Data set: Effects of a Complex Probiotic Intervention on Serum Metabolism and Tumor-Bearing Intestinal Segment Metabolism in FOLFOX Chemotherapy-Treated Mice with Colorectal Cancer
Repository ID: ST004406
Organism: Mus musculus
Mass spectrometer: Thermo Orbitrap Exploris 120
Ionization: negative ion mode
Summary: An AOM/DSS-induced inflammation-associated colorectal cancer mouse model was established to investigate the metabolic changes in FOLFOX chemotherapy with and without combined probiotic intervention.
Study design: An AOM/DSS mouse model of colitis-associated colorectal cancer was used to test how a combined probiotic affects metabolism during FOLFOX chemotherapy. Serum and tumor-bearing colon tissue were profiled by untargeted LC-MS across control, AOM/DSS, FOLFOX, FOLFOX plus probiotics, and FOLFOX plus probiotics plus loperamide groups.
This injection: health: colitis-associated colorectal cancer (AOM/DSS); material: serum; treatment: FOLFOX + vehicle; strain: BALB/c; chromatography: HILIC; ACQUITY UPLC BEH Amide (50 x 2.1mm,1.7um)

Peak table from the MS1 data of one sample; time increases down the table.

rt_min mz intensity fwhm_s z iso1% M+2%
1.59 94.294 1.6e5 10 - - -
1.59 1063.764 1.3e5 7 - - -
1.59 211.000 9.9e4 4 - - -
1.60 835.630 4.1e5 9 - - -
1.60 93.959 2.7e5 11 - - -
1.60 905.597 2.4e5 11 1 56 70
1.60 1056.006 1.9e5 25 - - -
1.60 1103.517 1.9e5 22 - - -
1.60 921.570 1.7e5 8 - - -
1.60 942.677 1.6e5 29 - - -
1.60 551.992 1.4e5 4 - - -
1.60 642.993 1.3e5 5 - - -
1.60 108.919 1.3e5 5 - - -
1.61 1080.011 2.4e5 21 - - -
1.61 941.014 1.8e5 7 - - -
1.61 903.591 1.7e5 6 - - -
1.61 919.503 1.6e5 21 - - -
1.61 1159.517 1.6e5 20 - - -
1.61 1066.260 1.5e5 4 - - -
1.61 869.675 1.3e5 3 - - -
1.61 767.997 1.2e5 4 - - -
1.62 1078.514 2.7e5 27 - - -
1.62 1158.018 2.0e5 27 - - -
1.62 729.000 1.2e5 5 - - -
1.63 819.002 1.5e5 5 - - -
1.64 980.675 4.8e5 30 - - -
1.64 309.206 3.1e5 5 - - -
1.64 944.258 3.0e5 10 - - -
1.64 918.506 2.3e5 10 - - -
1.64 1019.338 2.2e5 24 - - -
1.64 1064.764 2.0e5 24 - - -
1.64 123.949 1.8e5 30 - - -
1.64 660.660 1.4e5 5 - - -
1.64 1049.516 1.1e5 7 - - -
1.65 931.757 2.9e5 28 - - -
1.65 875.336 2.4e5 29 - - -
1.65 903.758 2.0e5 9 - - -
1.65 1106.514 1.8e5 23 - - -
1.67 81.948 1.0e6 3 - - -
1.67 222.026 6.4e5 3 - - -
1.67 946.255 2.8e5 29 - - -
1.67 925.676 2.3e5 30 - - -
1.67 315.208 2.2e5 25 - - -
1.67 319.240 2.1e5 20 - - -
1.67 841.996 1.5e5 5 - - -
1.68 259.012 2.1e6 2 - - -
1.68 202.108 1.7e6 2 - - -
1.68 128.035 1.7e6 16 - - -
1.68 71.014 1.4e6 3 - - -
1.68 168.013 7.6e5 3 - - -
1.68 149.045 6.5e5 3 - - -
1.68 514.283 6.3e5 3 - - -
1.68 273.170 5.1e5 3 - - -
1.68 363.073 4.8e5 3 - - -
1.68 85.174 2.9e5 3 - - -
1.68 317.224 2.7e5 17 - - -
1.69 85.063 1.8e6 3 - - -
1.69 779.580 1.8e6 3 1 38 49
1.69 191.019 1.5e6 16 - - -
1.69 777.565 1.4e6 3 1 60 -
1.69 84.839 1.4e6 3 - - -
1.69 833.629 1.3e6 3 1 37 -
1.69 339.057 1.3e6 3 - - -
1.69 795.592 9.9e5 3 - - -
1.69 215.032 9.3e5 5 - - -
1.69 75.008 8.7e5 9 - - -
1.69 136.891 8.5e5 5 - - -
1.69 815.581 8.5e5 10 - - -
1.69 135.030 7.9e5 3 - - -
1.69 144.045 7.8e5 2 - - -
1.69 257.067 7.7e5 3 - - -
1.69 787.550 7.7e5 2 1 60 -
1.69 99.045 7.6e5 3 - - -
1.69 885.543 7.1e5 4 - - -
1.69 296.099 5.9e5 4 - - -
1.69 655.423 5.8e5 3 - - -
1.69 332.076 5.6e5 3 - - -
1.69 839.500 5.5e5 7 - - -
1.69 841.490 4.9e5 4 - - -
1.69 85.285 4.7e5 3 - - -
1.69 821.507 4.7e5 3 1 61 -
1.69 195.032 4.4e5 5 - - -
1.69 137.986 4.1e5 3 - - -
1.69 197.021 4.1e5 25 - - -
1.69 119.946 4.0e5 3 - - -
1.69 119.034 4.0e5 5 - - -
1.69 223.996 3.9e5 5 - - -
1.69 85.062 3.7e5 5 - - -
1.69 538.292 3.7e5 6 - - -
1.69 217.029 3.6e5 7 - - -
1.69 163.039 3.6e5 4 - - -
1.69 831.614 3.4e5 4 1 75 -
1.69 248.092 2.9e5 3 - - -
1.69 135.894 2.6e5 13 - - -
1.69 291.208 2.6e5 9 - - -
1.69 105.019 2.2e5 14 - - -
1.69 229.996 2.2e5 6 - - -
1.69 189.003 1.9e5 5 - - -
1.69 659.054 1.7e5 37 - - -
1.70 250.107 1.5e6 3 - - -
1.70 82.282 1.3e6 6 - - -
1.70 283.190 1.2e6 3 - - -
1.70 842.546 1.2e6 2 - - -
1.70 74.024 1.2e6 3 - - -
1.70 715.570 1.0e6 5 1 35 -
1.70 713.559 9.4e5 5 1 39 -
1.70 749.532 9.2e5 5 - - -
1.70 230.039 8.6e5 3 - - -
1.70 84.951 8.5e5 7 - - -
1.70 823.523 7.2e5 4 1 54 66
1.70 122.975 6.7e5 8 - - -
1.70 165.019 6.1e5 4 - - -
1.70 617.271 5.0e5 10 - - -
1.70 844.555 4.7e5 3 - - -
1.70 901.542 4.2e5 12 - - -
1.70 154.947 2.8e5 14 - - -
1.70 227.043 2.7e5 6 - - -
1.70 215.001 2.5e5 8 - - -
1.70 198.017 1.8e5 17 - - -
1.71 285.206 1.9e6 5 1 20 -
1.71 87.008 1.5e6 3 - - -
1.71 263.058 1.4e6 3 - - -
1.71 129.019 1.4e6 15 - - -
1.71 883.614 1.0e6 4 1 72 -
1.71 170.081 7.4e5 3 - - -
1.71 243.170 5.6e5 3 - - -
1.71 381.146 5.4e5 4 - - -
1.71 895.577 3.4e5 3 - - -
1.71 841.640 3.4e5 3 - - -
1.71 151.947 2.2e5 13 - - -
1.71 230.024 2.0e5 5 - - -
1.72 298.069 2.0e6 14 1 11 -
1.72 163.060 1.3e6 8 - - -
1.72 242.996 1.2e6 3 - - -
1.72 871.687 1.2e6 7 1 48 -
1.72 469.099 1.2e6 8 1 22 -
1.72 785.577 9.1e5 4 1 51 -
1.72 81.724 8.8e5 7 - - -
1.72 112.985 8.1e5 22 - - -
1.72 283.986 7.5e5 4 - - -
1.72 815.626 6.8e5 3 1 44 -
1.72 923.593 6.6e5 6 1 64 -
1.72 869.669 6.5e5 6 1 67 -
1.72 816.574 6.2e5 14 - - -
1.72 593.370 5.0e5 5 - - -
1.72 267.107 4.4e5 3 - - -
1.72 813.608 4.1e5 4 - - -
1.72 898.540 3.5e5 6 1 73 -
1.72 853.539 3.2e5 12 - - -
1.72 843.658 3.2e5 5 - - -
1.72 801.610 2.9e5 3 - - -
1.72 145.014 2.8e5 14 - - -
1.72 819.491 2.8e5 6 - - -
1.72 87.511 2.7e5 3 - - -
1.72 893.583 2.6e5 5 - - -
1.72 87.846 2.4e5 3 - - -
1.72 277.216 2.3e5 5 - - -
1.72 119.976 2.1e5 5 - - -
1.72 383.143 2.0e5 3 - - -
1.72 281.238 1.7e5 4 - - -
1.73 131.034 1.4e6 10 - - -
1.73 345.169 1.1e6 4 1 23 -
1.73 116.928 9.1e5 14 - - -
1.73 87.735 5.1e5 4 - - -
1.73 82.172 4.3e5 4 - - -
1.73 594.377 4.0e5 6 - - -
1.73 111.008 3.5e5 12 - - -
1.73 80.391 3.5e5 7 - - -
1.73 251.095 2.9e5 7 - - -
1.73 116.035 2.8e5 21 - - -
1.73 451.089 2.7e5 7 - - -
1.73 142.050 2.1e5 22 - - -
1.73 161.008 1.9e5 8 - - -
1.73 173.081 1.8e5 3 - - -
1.73 336.176 1.6e5 4 - - -
1.74 87.045 1.6e6 9 - - -
1.74 605.298 9.2e5 6 - - -
1.74 685.524 8.7e5 8 1 49 -
1.74 819.538 8.2e5 6 - - -
1.74 147.066 7.5e5 9 - - -
1.74 129.055 5.5e5 14 - - -
1.74 133.050 5.3e5 5 - - -
1.74 580.863 4.0e5 3 - - -
1.74 835.511 3.5e5 5 1 52 -
1.74 773.577 3.4e5 5 1 49 -
1.74 468.102 2.7e5 9 - - -
1.74 875.574 2.3e5 3 - - -
1.74 499.246 2.1e5 5 - - -
1.74 241.216 1.9e5 10 - - -
1.75 178.050 2.1e6 3 - - -
1.75 182.075 1.4e6 3 - - -
1.75 843.580 1.4e6 5 1 34 -
1.75 219.058 9.1e5 3 - - -
1.75 282.251 8.9e5 84 - - -
1.75 84.843 7.8e5 5 - - -
1.75 744.561 7.2e5 5 1 36 -
1.75 605.367 6.9e5 3 - - -
1.75 73.029 6.0e5 20 - - -
1.75 859.553 4.5e5 5 1 54 -
1.75 553.299 4.4e5 3 - - -
1.75 335.100 4.4e5 5 - - -
1.75 821.539 3.8e5 5 - - -
1.75 884.635 3.7e5 3 - - -
1.75 882.595 3.6e5 3 - - -
1.75 859.601 3.3e5 5 - - -
1.75 821.626 2.7e5 4 - - -
1.75 919.566 2.7e5 3 - - -
1.75 891.567 2.6e5 3 - - -
1.75 85.029 2.3e5 14 - - -
1.75 205.159 2.0e5 9 - - -
1.75 88.004 1.9e5 8 - - -
1.75 102.019 1.8e5 12 - - -
1.76 188.092 1.6e6 3 - - -
1.76 819.622 1.6e6 3 - - -
1.76 176.038 1.2e6 3 - - -
1.76 84.396 8.3e5 5 - - -
1.76 300.065 5.7e5 13 - - -
1.76 139.092 4.6e5 3 - - -
1.76 706.445 4.0e5 3 - - -
1.76 190.396 2.3e5 3 - - -
1.76 334.160 1.9e5 4 - - -
1.78 317.159 8.9e5 3 - - -
1.78 640.415 5.2e5 6 - - -
1.78 83.063 4.2e5 5 - - -
1.78 496.245 3.4e5 16 - - -
1.78 727.521 3.3e5 5 - - -
1.78 130.087 2.8e5 10 - - -
1.78 115.003 2.8e5 9 - - -
1.78 83.174 1.9e5 3 - - -
1.78 159.029 1.7e5 11 - - -
1.78 112.051 1.5e5 6 - - -
1.79 642.484 2.0e6 3 1 50 -
1.79 531.316 1.3e6 3 1 35 -
1.79 750.538 1.2e6 8 - - -
1.79 280.235 8.9e5 87 - - -
1.79 975.572 3.1e5 3 - - -
1.79 187.097 2.9e5 5 - - -
1.79 298.183 2.8e5 3 - - -
1.79 1149.704 2.3e5 3 - - -
1.79 81.505 1.4e5 4 - - -
1.80 602.453 2.0e6 3 1 40 -
1.80 701.558 1.8e6 3 1 52 -
1.80 629.319 1.6e6 6 - - -
1.80 566.323 1.1e6 3 - - -
1.80 552.308 6.1e5 5 - - -
1.80 253.216 5.3e5 85 - - -
1.80 673.525 4.8e5 5 1 51 -
1.80 193.050 4.8e5 5 - - -
1.80 699.541 3.9e5 3 - - -
1.80 177.040 3.3e5 7 - - -
1.80 95.980 2.9e5 3 - - -
1.80 638.403 1.5e5 4 - - -
1.81 245.092 2.1e6 3 1 13 -
1.81 579.304 1.9e6 7 - - -
1.81 624.387 1.8e6 3 1 39 -
1.81 481.234 1.6e6 3 1 30 -
1.81 457.234 1.4e6 3 - - -
1.81 463.282 1.3e6 3 1 25 -
1.81 642.426 1.3e6 5 1 41 36
1.81 588.438 9.9e5 3 1 41 -
1.81 115.040 9.4e5 9 - - -
1.81 522.354 9.4e5 3 - - -
1.81 307.094 8.3e5 5 - - -
1.81 521.359 7.1e5 3 - - -
1.81 119.016 6.6e5 6 - - -
1.81 542.322 6.5e5 3 - - -
1.81 76.970 6.3e5 4 - - -
1.81 139.037 6.2e5 4 - - -
1.81 137.058 4.6e5 3 - - -
1.81 1101.656 4.5e5 3 1 77 -
1.81 325.079 4.5e5 4 - - -
1.81 179.988 4.1e5 13 - - -
1.81 215.023 3.9e5 4 - - -
1.81 744.391 2.8e5 4 - - -
1.81 262.092 2.6e5 11 - - -
1.81 507.328 2.4e5 4 - - -
1.81 669.444 2.4e5 3 - - -
1.81 865.578 2.2e5 8 - - -
1.82 97.040 9.8e5 10 - - -
1.82 960.627 8.1e5 3 - - -
1.82 492.344 8.1e5 5 1 34 -
1.82 146.965 6.2e5 5 - - -
1.82 131.071 6.1e5 4 - - -
1.82 1108.708 6.1e5 3 - - -
1.82 459.250 5.5e5 3 - - -
1.82 401.208 5.3e5 3 - - -
1.82 423.250 5.2e5 3 - - -
1.82 618.288 5.0e5 3 - - -
1.82 632.263 4.9e5 3 - - -
1.82 1045.715 4.6e5 3 - - -
1.82 622.370 4.1e5 4 - - -
1.82 634.262 3.9e5 3 - - -
1.82 519.268 3.6e5 3 - - -
1.82 628.410 3.3e5 3 - - -
1.82 796.366 3.2e5 3 - - -
1.82 236.004 2.2e5 7 - - -
1.82 731.533 1.9e5 4 - - -
1.83 190.054 2.2e6 3 - - -
1.83 583.334 1.8e6 5 - - -
1.83 1105.738 1.7e6 4 - - -
1.83 1079.668 1.6e6 3 1 76 -
1.83 87.008 1.5e6 9 - - -
1.83 544.315 1.4e6 5 1 26 40
1.83 1077.654 1.3e6 3 - - -
1.83 538.350 1.1e6 5 1 33 -
1.83 614.394 7.0e5 5 - - -
1.83 552.365 6.3e5 3 - - -
1.83 605.361 5.6e5 4 - - -
1.83 259.012 5.6e5 5 - - -
1.83 652.454 5.0e5 4 - - -
1.83 182.012 4.9e5 3 - - -
1.83 640.333 4.8e5 5 - - -
1.83 254.014 4.5e5 9 - - -
1.83 610.370 4.1e5 7 - - -
1.83 257.011 3.8e5 3 - - -
1.83 596.355 3.6e5 3 - - -
1.83 627.401 3.1e5 5 - - -
1.83 656.306 2.7e5 6 - - -
1.83 642.335 2.7e5 6 - - -
1.83 641.415 2.7e5 5 - - -
1.83 327.076 2.6e5 4 - - -
1.83 600.328 2.5e5 5 - - -
1.83 352.098 2.0e5 3 - - -
1.83 552.282 1.6e5 3 - - -
1.84 638.438 1.6e6 5 1 30 -
1.84 1101.710 9.2e5 3 1 68 -
1.84 1047.638 6.8e5 5 1 81 -
1.84 216.123 5.8e5 4 - - -
1.84 514.305 4.5e5 5 - - -
1.84 1076.641 4.4e5 4 - - -
1.84 664.452 4.0e5 5 - - -
1.84 844.606 3.6e5 5 - - -
1.84 571.335 3.6e5 4 - - -
1.84 932.597 3.3e5 5 - - -
1.84 1017.684 3.2e5 5 - - -
1.84 147.029 2.8e5 13 - - -
1.84 273.170 2.5e5 5 - - -
1.84 740.363 2.4e5 5 - - -
1.84 902.544 2.1e5 7 - - -
1.84 1067.678 1.9e5 5 - - -
1.85 1051.633 1.3e6 3 - - -
1.85 588.258 5.4e5 3 - - -
1.85 262.059 5.4e5 4 - - -
1.85 155.001 5.4e5 15 - - -
1.85 628.278 5.2e5 3 - - -
1.85 590.254 5.0e5 3 - - -
1.85 604.233 4.3e5 3 - - -
1.85 716.361 3.1e5 3 - - -
1.85 109.040 2.6e5 11 - - -
1.85 865.642 2.4e5 11 - - -
1.86 1019.606 2.1e6 4 1 60 19
1.86 580.323 1.6e6 4 - - -
1.86 226.082 1.5e6 4 - - -
1.86 504.308 1.5e6 5 - - -
1.86 1052.643 1.4e6 3 - - -
1.86 652.321 1.2e6 4 1 35 -
1.86 598.371 1.1e6 4 1 36 -
1.86 612.302 8.5e5 4 1 28 -
1.86 156.990 6.5e5 11 - - -
1.86 201.025 6.3e5 6 - - -
1.86 151.006 6.1e5 3 - - -
1.86 161.081 6.0e5 3 - - -
1.86 660.347 5.5e5 4 1 41 -
1.86 537.329 5.3e5 4 - - -
1.86 904.563 5.2e5 3 - - -
1.86 494.323 5.2e5 5 - - -
1.86 244.082 5.0e5 14 - - -
1.86 1043.606 4.9e5 3 1 46 -
1.86 959.642 4.8e5 4 - - -
1.86 781.434 4.3e5 3 - - -
1.86 286.103 4.1e5 3 - - -
1.86 636.419 4.1e5 4 1 40 -
1.86 235.972 3.9e5 9 - - -
1.86 659.510 3.7e5 7 - - -
1.86 989.654 3.7e5 3 - - -
1.86 576.329 3.3e5 3 - - -
1.86 570.338 3.1e5 3 - - -
1.86 887.681 3.1e5 7 - - -
1.86 817.576 2.9e5 7 - - -
1.86 612.260 2.8e5 3 - - -
1.86 517.254 2.5e5 4 - - -
1.86 528.285 2.4e5 3 - - -
1.86 138.587 2.4e5 3 - - -
1.86 520.245 2.2e5 11 - - -
1.86 325.183 2.2e5 3 - - -
1.86 868.607 2.1e5 12 - - -
1.87 610.406 1.3e6 5 1 32 -
1.87 462.297 1.2e6 4 1 31 -
1.87 277.082 9.8e5 3 - - -
1.87 708.348 8.8e5 3 - - -
1.87 995.606 7.6e5 3 1 69 -
1.87 1145.680 7.2e5 2 1 57 -
1.87 1124.643 5.3e5 3 - - -
1.87 327.232 5.1e5 83 - - -
1.87 724.322 4.8e5 3 - - -
1.87 321.073 3.0e5 9 - - -
1.87 864.573 2.7e5 11 - - -
1.87 712.332 2.6e5 3 - - -
1.89 608.391 2.1e6 5 1 35 -
1.89 552.307 1.8e6 4 1 40 -
